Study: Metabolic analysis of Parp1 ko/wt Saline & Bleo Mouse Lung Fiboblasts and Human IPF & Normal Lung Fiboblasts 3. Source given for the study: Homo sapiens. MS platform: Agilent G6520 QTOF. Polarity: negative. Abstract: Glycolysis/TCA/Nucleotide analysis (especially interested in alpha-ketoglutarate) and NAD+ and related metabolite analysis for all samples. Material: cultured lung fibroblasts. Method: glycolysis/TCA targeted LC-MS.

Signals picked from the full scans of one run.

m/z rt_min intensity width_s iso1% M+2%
235.179 21.21 7.7e2 18 - -
331.922 21.21 6.8e2 9 - -
116.073 21.21 4.6e2 14 - -
306.072 21.23 6.1e2 16 - -
176.044 21.25 7.6e2 25 - -
214.914 21.26 5.8e2 23 - -
208.067 21.26 5.0e2 10 - -
152.936 21.26 4.5e2 8 - -
290.901 21.26 4.5e2 11 - -
292.893 21.28 8.1e2 5 - -
305.022 21.30 7.0e2 22 - -
397.865 21.30 4.6e2 14 - -
284.265 21.31 7.9e2 19 - -
156.947 21.31 5.5e2 7 - -
257.818 21.31 5.3e2 25 - -
503.274 21.31 4.8e2 12 - -
857.969 21.33 8.9e2 7 - -
335.899 21.33 8.6e2 20 - -
311.907 21.33 6.6e2 4 - -
176.985 21.33 6.6e2 10 - -
581.955 21.33 6.5e2 59 - -
276.934 21.35 8.9e2 24 - -
378.986 21.35 6.2e2 23 - -
255.819 21.35 5.6e2 10 - -
208.070 21.36 6.4e2 37 - -
372.971 21.36 5.1e2 21 - -
635.352 21.36 4.9e2 19 - -
337.896 21.38 1.0e3 74 - -
130.086 21.38 6.7e2 37 - -
196.906 21.40 5.9e2 7 - -
227.203 21.40 4.4e2 8 - -
134.893 21.43 8.7e2 30 - -
310.900 21.43 8.6e2 29 - -
981.675 21.43 6.0e2 9 - -
171.137 21.43 5.2e2 8 - -
983.998 21.45 9.7e2 8 - -
186.972 21.45 6.2e2 12 - -
1010.021 21.45 5.1e2 37 - -
116.968 21.46 8.3e2 48 - -
335.897 21.46 7.6e2 5 - -
940.003 21.46 5.5e2 51 - -
191.017 21.48 9.2e2 10 - -
176.047 21.48 8.3e2 12 - -
338.895 21.48 6.9e2 25 - -
785.975 21.48 4.8e2 13 - -
198.957 21.48 4.8e2 7 - -
331.918 21.50 9.7e2 72 - -
212.927 21.50 7.6e2 11 - -
397.862 21.50 5.5e2 5 - -
223.016 21.54 6.6e2 21 - -
709.941 21.54 5.9e2 93 - -
241.215 21.56 7.6e2 13 - -
299.004 21.56 6.8e2 45 - -
152.935 21.58 5.3e2 15 - -
306.074 21.59 5.7e2 32 - -
1008.009 21.59 4.6e2 13 - -
439.870 21.61 4.8e2 14 - -
121.029 21.63 6.3e2 16 - -
1177.239 21.63 5.0e2 31 - -
364.888 21.64 7.8e2 91 - -
395.862 21.68 4.9e2 15 - -
292.888 21.69 9.0e2 38 - -
299.000 21.69 7.2e2 11 - -
191.020 21.71 8.6e2 40 - -
193.053 21.73 7.5e2 25 - -
191.017 21.73 7.0e2 34 - -
235.180 21.73 6.0e2 16 - -
305.022 21.73 5.7e2 8 - -
227.198 21.73 5.2e2 8 - -
1080.013 21.74 6.7e2 17 - -
728.990 21.76 4.8e2 11 - -
1005.969 21.78 8.9e2 103 - -
785.975 21.78 6.4e2 9 - -
121.033 21.78 5.6e2 13 - -
276.934 21.79 7.9e2 7 - -
281.248 21.79 7.5e2 56 - -
208.071 21.79 7.0e2 11 - -
129.091 21.79 5.5e2 10 - -
197.806 21.79 4.6e2 13 - -
338.897 21.81 8.0e2 41 - -
310.901 21.81 6.6e2 37 - -
301.010 21.81 6.4e2 6 - -
978.970 21.83 7.9e2 31 - -
143.108 21.83 6.0e2 9 - -
603.960 21.83 5.3e2 6 - -
693.969 21.83 5.2e2 11 - -
867.998 21.83 4.7e2 23 - -
474.843 21.84 6.6e2 17 - -
196.903 21.86 5.9e2 22 - -
248.037 21.86 4.4e2 7 - -
212.930 21.88 5.1e2 24 - -
134.894 21.89 8.6e2 32 - -
284.267 21.89 8.5e2 72 - -
176.981 21.89 6.4e2 34 - -
241.216 21.89 6.2e2 20 - -
380.903 21.91 6.9e2 37 - -
177.038 21.91 6.1e2 8 - -
1010.029 21.91 4.9e2 8 - -
196.905 21.91 4.5e2 5 - -
378.990 21.93 6.9e2 9 - -
